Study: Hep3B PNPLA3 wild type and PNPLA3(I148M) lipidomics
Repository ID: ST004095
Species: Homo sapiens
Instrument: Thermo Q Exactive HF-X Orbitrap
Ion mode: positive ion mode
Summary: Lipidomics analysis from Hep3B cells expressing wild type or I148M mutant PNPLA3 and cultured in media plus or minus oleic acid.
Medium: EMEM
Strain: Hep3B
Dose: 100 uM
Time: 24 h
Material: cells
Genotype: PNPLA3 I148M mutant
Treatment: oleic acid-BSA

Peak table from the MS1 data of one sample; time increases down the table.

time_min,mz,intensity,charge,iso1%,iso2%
19.23,724.680,2.4e6,1,58,-
19.23,860.772,1.7e6,1,77,-
19.23,819.636,1.0e6,-,-,-
19.23,825.616,8.1e5,-,-,-
19.23,703.540,7.6e5,-,-,-
19.23,204.677,6.4e5,-,-,-
19.25,1656.395,1.1e6,-,-,-
19.25,339.289,1.1e6,-,-,-
19.25,1001.905,9.2e5,-,-,-
19.25,578.522,7.8e5,-,-,-
19.26,885.673,7.4e6,1,66,23
19.26,1454.011,4.8e6,1,85,40
19.26,936.743,3.4e6,1,82,-
19.26,901.647,2.2e6,1,78,41
19.26,603.441,2.0e6,1,37,-
19.26,1475.990,1.6e6,1,116,58
19.26,1681.407,1.6e6,1,133,109
19.26,1744.409,1.5e6,-,-,-
19.26,781.613,1.5e6,-,-,-
19.26,1267.158,1.5e6,1,87,-
19.26,645.488,1.3e6,1,40,-
19.26,739.567,1.3e6,-,-,-
19.26,659.506,1.1e6,-,-,-
19.26,441.299,1.1e6,-,-,-
19.26,509.362,1.0e6,-,-,-
19.26,727.566,1.0e6,-,-,-
19.28,671.503,1.9e6,-,-,-
19.28,1250.137,1.8e6,-,-,-
19.28,991.714,1.7e6,1,70,-
19.28,535.378,1.6e6,-,-,-
19.28,467.315,1.5e6,-,-,-
19.28,713.551,1.4e6,1,45,-
19.28,1027.815,1.3e6,-,-,-
19.28,399.252,1.1e6,-,-,-
19.28,523.378,8.4e5,-,-,-
19.28,939.742,6.1e5,-,-,-
19.29,856.739,8.5e6,1,69,-
19.29,975.741,3.8e6,1,77,23
19.29,601.519,2.8e6,1,58,-
19.29,945.821,1.9e6,-,-,-
19.29,1026.813,9.9e5,-,-,-
19.29,716.552,9.0e5,-,-,-
19.29,571.461,8.0e5,-,-,-
19.29,868.789,7.4e5,-,-,-
19.29,551.499,7.0e5,-,-,-
19.29,234.097,6.9e5,-,-,-
19.29,701.582,6.4e5,-,-,-
19.31,949.726,3.7e6,-,-,-
19.31,1023.816,2.4e6,1,73,-
19.31,1433.022,2.1e6,1,92,51
19.31,599.503,1.9e6,-,-,-
19.31,1001.754,1.8e6,1,84,-
19.31,958.785,1.7e6,1,89,-
19.31,951.736,1.2e6,-,-,-
19.31,1017.731,9.5e5,-,-,-
19.31,861.695,6.7e5,-,-,-
19.32,900.765,3.2e6,1,58,26
19.32,865.666,2.9e6,1,60,27
19.32,866.778,1.1e6,-,-,-
19.32,827.713,9.4e5,-,-,-
19.32,1223.110,6.9e5,-,-,-
19.33,886.747,1.3e6,-,-,-
19.33,394.352,8.1e5,-,-,-
19.33,1566.416,7.8e5,-,-,-
19.33,218.211,7.1e5,-,-,-
19.35,1497.051,2.3e6,1,105,-
19.35,785.663,2.1e6,1,49,-
19.35,545.456,1.7e6,1,52,-
19.35,719.649,1.5e6,-,-,-
19.36,214.456,2.5e6,-,-,-
19.36,603.534,2.3e6,1,45,-
19.36,937.784,2.0e6,1,78,-
19.36,878.730,1.3e6,-,-,-
19.36,595.472,1.2e6,-,-,-
19.36,1698.461,9.3e5,-,-,-
19.36,1672.443,8.7e5,-,-,-
19.36,1752.429,8.4e5,-,-,-
19.36,217.105,8.3e5,-,-,-
19.36,836.732,7.0e5,-,-,-
19.36,1727.418,6.9e5,-,-,-
19.38,754.692,6.6e6,1,67,-
19.38,915.684,5.6e6,1,71,-
19.38,1459.037,2.9e6,1,95,-
19.38,1747.475,2.8e6,1,88,62
19.38,1721.462,2.7e6,1,103,-
19.38,889.668,2.0e6,-,-,-
19.38,895.861,1.6e6,-,-,-
19.38,584.473,1.6e6,-,-,-
19.38,902.630,1.4e6,-,-,-
19.38,1695.442,1.2e6,1,114,-
19.38,512.416,1.2e6,-,-,-
19.38,639.582,9.8e5,-,-,-
19.38,819.773,9.3e5,-,-,-
19.38,1777.435,7.0e5,-,-,-
19.38,495.441,6.3e5,-,-,-
19.39,682.654,7.1e6,-,-,-
19.39,950.780,5.5e6,1,60,-
19.39,873.694,5.1e6,1,72,-
19.39,523.472,2.9e6,1,35,-
19.39,1771.478,2.3e6,1,155,-
19.39,912.766,1.7e6,-,-,-
19.39,535.472,1.6e6,-,-,-
19.39,895.654,1.5e6,-,-,-
19.39,886.980,1.5e6,1,67,-
19.39,623.502,1.3e6,1,42,-
19.39,1710.463,1.3e6,1,74,-
19.39,1683.446,1.2e6,1,97,-
19.39,507.441,9.7e5,-,-,-
19.39,688.521,8.9e5,-,-,-
19.39,790.589,7.0e5,-,-,-
19.39,725.607,6.3e5,-,-,-
19.41,1823.509,5.6e6,1,131,88
19.41,576.507,4.3e6,-,-,-
19.41,1797.492,3.8e6,1,136,81
19.41,621.488,3.1e6,1,46,-
19.41,649.519,2.9e6,1,63,-
19.41,913.648,2.5e6,-,-,-
19.41,921.860,2.4e6,-,-,-
19.41,904.747,2.0e6,-,-,-
19.41,230.188,1.5e6,-,-,-
19.41,230.195,1.4e6,-,-,-
19.41,1802.447,1.2e6,1,97,67
19.41,1779.450,1.1e6,-,-,-
19.41,223.685,7.1e5,-,-,-
19.42,962.814,3.8e6,1,63,-
19.42,921.665,3.8e6,-,-,-
19.42,928.990,3.7e6,-,-,-
19.42,912.659,3.6e6,-,-,-
19.42,921.687,2.8e6,-,-,-
19.42,936.794,2.6e6,-,-,-
19.42,930.007,2.6e6,-,-,-
19.42,961.798,2.1e6,-,-,-
19.42,1829.471,1.9e6,1,75,-
19.42,1736.479,1.3e6,1,70,-
19.42,1461.045,1.3e6,-,-,-
19.42,302.789,1.1e6,-,-,-
19.42,230.439,9.9e5,-,-,-
19.42,452.394,9.0e5,-,-,-
19.42,1033.898,7.5e5,-,-,-
19.42,562.491,6.8e5,-,-,-
19.44,992.825,7.9e5,-,-,-
19.44,391.284,7.1e5,-,-,-
19.45,1849.528,8.6e5,1,120,-
19.45,352.246,8.4e5,-,-,-
19.45,227.070,8.0e5,-,-,-
19.47,1022.816,3.2e6,1,75,42
19.47,797.743,2.8e6,-,-,-
19.47,658.510,1.9e6,-,-,-
19.47,958.785,1.5e6,1,79,-
19.47,561.488,1.4e6,-,-,-
19.47,602.522,1.0e6,-,-,-
19.47,988.831,9.3e5,1,72,-
19.47,1027.913,8.7e5,1,73,-
19.48,951.741,8.5e6,1,63,20
19.48,837.694,3.7e6,1,63,-
19.48,967.715,3.4e6,1,57,35
19.48,369.352,2.7e6,1,32,-
19.48,1565.413,2.4e6,1,109,75
19.48,1002.810,2.2e6,1,67,-
19.48,887.710,1.7e6,-,-,-
19.48,1548.388,1.3e6,1,78,-
19.48,496.421,1.2e6,-,-,-
19.48,747.664,9.8e5,-,-,-
19.48,947.905,9.8e5,-,-,-
19.48,743.678,9.1e5,-,-,-
19.48,966.811,7.6e5,-,-,-
19.48,986.886,7.2e5,-,-,-
19.48,682.617,7.1e5,-,-,-
19.48,1000.899,6.6e5,-,-,-
19.50,856.740,6.7e6,1,62,-
19.50,888.765,2.6e6,1,67,-
19.50,863.710,1.8e6,1,53,-
19.50,862.750,1.4e6,1,50,-
19.50,516.514,1.4e6,-,-,-
19.50,853.667,1.2e6,1,53,-
19.50,913.726,1.1e6,-,-,-
19.50,931.916,1.1e6,-,-,-
19.50,1403.996,1.0e6,1,110,-
19.50,533.456,8.6e5,-,-,-
19.50,504.041,8.5e5,-,-,-
19.50,788.614,7.8e5,-,-,-
19.50,234.097,6.8e5,-,-,-
19.50,726.692,6.7e5,-,-,-
19.50,915.783,6.6e5,-,-,-
19.50,1428.998,6.5e5,-,-,-
19.50,589.519,6.5e5,-,-,-
19.51,968.917,3.3e6,1,46,-
19.51,1430.011,2.9e6,1,97,49
19.51,977.754,2.7e6,1,55,-
19.51,811.678,2.6e6,1,59,-
19.51,951.884,1.8e6,1,73,-
19.51,1395.007,1.7e6,1,70,-
19.51,1001.824,1.4e6,-,-,-
19.51,993.730,1.3e6,-,-,-
19.51,916.794,8.1e5,-,-,-
19.51,563.503,7.2e5,-,-,-
19.51,734.567,6.4e5,-,-,-
19.53,970.786,6.4e6,1,69,-
19.53,969.836,2.5e6,1,62,-
19.53,1451.989,1.3e6,1,97,-
